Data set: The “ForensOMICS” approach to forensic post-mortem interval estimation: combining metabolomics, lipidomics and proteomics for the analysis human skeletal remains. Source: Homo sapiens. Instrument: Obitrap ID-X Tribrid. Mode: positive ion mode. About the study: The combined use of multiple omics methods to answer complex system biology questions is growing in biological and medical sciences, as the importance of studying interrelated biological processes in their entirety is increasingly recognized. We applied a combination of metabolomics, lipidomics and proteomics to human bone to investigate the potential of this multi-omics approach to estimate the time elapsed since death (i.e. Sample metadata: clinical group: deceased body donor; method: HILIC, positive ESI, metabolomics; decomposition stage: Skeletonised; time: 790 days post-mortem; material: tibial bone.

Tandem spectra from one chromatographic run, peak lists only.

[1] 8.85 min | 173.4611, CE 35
54.994 89
106.001 91
116.956 100
121.112 97
141.119 100

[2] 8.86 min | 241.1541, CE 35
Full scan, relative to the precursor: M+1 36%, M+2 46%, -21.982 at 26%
58.065 12
84.080 13
99.114 9
106.956 10
241.154 100

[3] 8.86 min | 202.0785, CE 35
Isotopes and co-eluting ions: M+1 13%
57.050 3
102.091 3
202.077 100

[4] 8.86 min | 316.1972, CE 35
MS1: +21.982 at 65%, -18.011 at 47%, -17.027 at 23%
72.080 100
89.983 46
116.054 49
211.039 44
228.133 48
251.073 48

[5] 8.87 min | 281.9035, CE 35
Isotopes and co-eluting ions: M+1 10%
65.044 34
87.044 39
90.976 100
124.870 30
131.054 30

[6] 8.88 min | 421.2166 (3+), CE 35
173.463 20
216.922 5
226.951 4
421.217 100
581.495 4
818.018 4
1002.271 4
1066.810 4
1153.201 5
1176.315 5

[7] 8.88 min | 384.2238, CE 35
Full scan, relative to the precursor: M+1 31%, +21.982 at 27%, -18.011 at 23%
70.065 90
78.997 54
86.060 86
117.091 78
169.133 58
171.076 100
175.132 56
214.155 86
316.122 83
333.142 67

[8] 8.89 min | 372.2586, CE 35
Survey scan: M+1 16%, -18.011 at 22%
64.085 39
70.065 100
260.135 69
267.234 43
271.249 52
338.179 46

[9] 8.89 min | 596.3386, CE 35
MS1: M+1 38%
89.059 35
127.085 17
133.085 20
155.080 20
169.133 37
254.149 20
262.779 15
438.818 15
522.228 16
596.340 100

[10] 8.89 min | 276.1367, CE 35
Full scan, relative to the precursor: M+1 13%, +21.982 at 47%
58.926 43
59.008 40
74.059 64
129.101 100

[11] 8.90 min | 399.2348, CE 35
70.065 68
120.435 38
147.341 63
147.349 64
147.360 72
147.368 58
147.377 55
147.387 43
173.461 100
229.153 62

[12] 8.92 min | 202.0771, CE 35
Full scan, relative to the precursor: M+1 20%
62.941 3
100.842 3
147.334 4
147.352 6
147.361 7
147.370 5
147.378 5
165.268 3
173.461 8
202.077 100

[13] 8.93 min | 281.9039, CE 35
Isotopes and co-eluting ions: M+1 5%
90.976 31
150.077 100
180.102 7
250.214 8

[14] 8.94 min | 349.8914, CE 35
90.976 100
93.098 18
178.885 16

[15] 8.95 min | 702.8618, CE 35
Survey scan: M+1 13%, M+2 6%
90.976 41
158.963 42
226.950 100
294.938 8
362.925 45
430.912 23

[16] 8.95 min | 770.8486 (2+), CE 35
158.963 30
173.462 7
226.951 100
294.938 5
362.925 39
430.913 50
498.900 14
566.886 6

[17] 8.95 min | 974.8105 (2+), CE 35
158.963 20
173.459 12
226.951 100
362.925 40
430.912 64
498.900 27
566.886 35
634.873 20
702.860 16
770.847 7

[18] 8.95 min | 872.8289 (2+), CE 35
158.963 25
226.951 100
362.926 39
430.913 53
498.900 17
566.887 13
634.874 13
702.862 17
770.848 14
838.835 9

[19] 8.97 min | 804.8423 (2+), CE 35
158.963 33
173.460 34
226.951 100
362.926 37
430.913 42
498.901 15
566.887 13
634.874 13
702.862 18
770.850 12

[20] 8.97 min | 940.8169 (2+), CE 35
158.963 23
226.951 100
362.926 41
430.913 48
498.900 17
566.887 15
634.875 14
702.861 14
770.848 15
906.821 10

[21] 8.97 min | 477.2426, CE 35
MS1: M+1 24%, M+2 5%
100.969 2
277.126 4
319.173 4
321.152 4
334.148 4
376.170 3
376.195 30
378.173 3
433.215 17
477.242 100

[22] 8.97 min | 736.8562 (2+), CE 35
158.963 29
173.457 20
173.468 6
226.950 100
362.925 29
430.913 32
498.900 14
566.885 11
634.875 13
702.861 9

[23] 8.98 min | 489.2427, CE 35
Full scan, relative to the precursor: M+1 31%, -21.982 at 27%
80.947 5
90.976 6
103.875 3
216.921 7
226.951 6
333.152 9
347.131 5
390.175 12
404.190 6
489.242 100

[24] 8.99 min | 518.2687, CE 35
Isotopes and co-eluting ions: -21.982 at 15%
91.959 5
111.986 5
223.016 4
473.247 6
518.268 100

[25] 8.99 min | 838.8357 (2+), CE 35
158.963 22
173.462 8
226.950 100
294.938 6
362.925 34
430.912 63
498.899 22
566.885 19
634.872 8
702.860 6

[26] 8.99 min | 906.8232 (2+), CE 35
158.963 23
226.950 100
362.925 38
430.912 51
498.899 29
566.885 23
634.873 11
702.860 9
770.846 6
838.831 5

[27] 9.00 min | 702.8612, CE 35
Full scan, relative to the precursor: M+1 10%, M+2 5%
90.976 38
158.963 41
226.950 100
294.938 9
362.925 42
430.912 23

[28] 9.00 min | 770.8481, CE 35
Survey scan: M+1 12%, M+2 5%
90.976 25
158.963 41
226.951 100
294.938 7
362.925 42
430.913 35
498.900 6

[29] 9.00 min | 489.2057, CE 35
80.947 29
90.976 34
122.947 11
158.963 21
216.922 32
226.950 32
298.291 11
432.358 12
473.321 11
489.205 100

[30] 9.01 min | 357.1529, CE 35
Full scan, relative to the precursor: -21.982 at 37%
90.976 76
101.017 41
123.864 33
134.922 31
135.073 33
204.102 34
214.008 31
248.988 30
296.292 31
357.153 100

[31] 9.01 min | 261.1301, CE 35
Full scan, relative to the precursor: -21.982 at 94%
63.764 7
71.454 8
87.158 7
110.728 7
144.395 6
150.549 8
173.454 22
173.463 100
217.844 8
261.130 37

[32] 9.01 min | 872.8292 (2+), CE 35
158.963 28
173.463 40
226.951 100
362.925 41
430.913 44
566.886 15
634.875 12
702.859 15
770.848 10
838.834 11

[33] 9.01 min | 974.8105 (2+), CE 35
158.963 23
173.458 9
226.951 100
294.938 7
362.925 39
430.912 55
498.899 27
566.886 30
634.873 16
702.861 13

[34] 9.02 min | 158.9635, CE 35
54.305 3
64.977 4
72.728 4
82.796 3
85.489 4
90.976 100
102.256 3

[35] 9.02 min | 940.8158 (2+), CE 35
158.963 24
173.462 58
226.951 100
362.925 24
421.000 20
430.913 39
498.902 20
838.832 19
1603.083 21
1815.548 21

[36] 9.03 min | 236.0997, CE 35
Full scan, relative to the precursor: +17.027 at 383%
56.000 100
79.091 81
88.866 86
169.797 75
173.833 84

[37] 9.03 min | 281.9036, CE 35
57.990 12
90.976 100
248.263 11

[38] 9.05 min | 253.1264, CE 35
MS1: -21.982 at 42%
98.984 51
110.072 40
128.113 48
155.873 40
184.888 100
253.127 74

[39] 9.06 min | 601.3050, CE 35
86.968 5
89.059 9
133.085 13
134.918 5
177.112 7
306.107 5
439.432 5
445.216 14
601.305 100

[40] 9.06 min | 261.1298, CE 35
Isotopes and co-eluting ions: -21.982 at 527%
65.914 34
103.874 36
160.819 38
261.130 100

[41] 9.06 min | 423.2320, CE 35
143.816 23
152.891 18
207.030 19
423.232 100

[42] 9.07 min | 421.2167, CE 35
216.921 12
235.946 7
325.872 11
339.180 7
421.216 100

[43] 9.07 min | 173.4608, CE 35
50.064 76
66.029 78
147.177 86
153.034 100

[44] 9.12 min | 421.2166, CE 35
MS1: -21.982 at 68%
77.019 8
90.976 12
94.059 7
122.138 6
156.950 6
216.922 11
361.953 6
421.217 100

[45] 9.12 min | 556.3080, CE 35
89.989 43
93.074 41
157.860 43
173.091 90
276.310 41
367.434 45
373.238 52
384.223 80
476.130 46
556.310 100

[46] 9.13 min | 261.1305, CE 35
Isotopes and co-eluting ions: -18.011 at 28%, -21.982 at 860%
61.923 93
70.065 100
106.117 65
261.130 81

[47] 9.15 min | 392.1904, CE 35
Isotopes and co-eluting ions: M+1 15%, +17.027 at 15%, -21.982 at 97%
222.120 5
240.984 3
264.874 3
268.208 3
279.141 4
333.152 8
392.190 100

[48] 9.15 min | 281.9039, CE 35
65.650 33
90.976 100
147.295 34
147.340 35
147.349 46
147.359 89
147.369 42
147.379 34
173.461 73
195.579 32

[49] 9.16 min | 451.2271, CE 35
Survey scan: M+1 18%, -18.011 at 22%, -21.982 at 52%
79.077 7
83.013 7
113.934 7
126.045 7
347.069 7
407.202 13
451.228 100

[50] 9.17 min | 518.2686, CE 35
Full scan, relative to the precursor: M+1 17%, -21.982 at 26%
71.888 5
98.944 6
124.045 6
239.875 6
308.124 6
319.173 9
373.145 6
401.283 6
518.269 100

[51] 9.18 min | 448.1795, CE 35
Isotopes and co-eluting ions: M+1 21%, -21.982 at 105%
105.117 2
105.125 1
250.115 10
260.880 1
430.170 2
448.179 100

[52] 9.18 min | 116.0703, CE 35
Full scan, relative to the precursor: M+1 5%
70.065 100
116.070 10

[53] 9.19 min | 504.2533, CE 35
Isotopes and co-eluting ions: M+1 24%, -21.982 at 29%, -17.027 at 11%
70.072 4
177.929 4
226.894 4
230.036 4
277.127 6
352.284 4
360.160 5
445.217 7
504.253 100

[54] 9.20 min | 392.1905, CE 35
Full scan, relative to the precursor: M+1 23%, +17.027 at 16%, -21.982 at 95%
116.070 4
173.091 5
249.832 3
250.107 3
276.933 3
316.296 3
333.152 6
374.899 3
375.724 4
392.190 100

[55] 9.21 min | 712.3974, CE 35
89.060 25
155.082 16
169.134 38
254.151 17
461.215 16
566.334 24
584.676 16
591.031 19
640.783 16
712.402 100

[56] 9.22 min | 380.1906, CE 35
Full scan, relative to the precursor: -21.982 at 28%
208.786 14
212.252 14
259.852 13
279.142 57
380.190 100

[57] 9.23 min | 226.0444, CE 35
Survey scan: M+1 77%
53.980 78
71.943 85
92.022 83
92.999 89
100.000 100
112.941 89
122.973 83
226.044 95

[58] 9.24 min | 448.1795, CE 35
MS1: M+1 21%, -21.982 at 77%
103.023 2
147.958 2
155.126 2
250.115 8
428.375 2
448.179 100

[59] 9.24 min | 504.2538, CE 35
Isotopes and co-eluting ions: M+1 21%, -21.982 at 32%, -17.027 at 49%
89.078 5
96.095 5
165.138 6
445.216 12
504.253 100

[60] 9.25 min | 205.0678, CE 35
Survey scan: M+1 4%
57.043 8
161.149 8
194.913 8
205.068 100
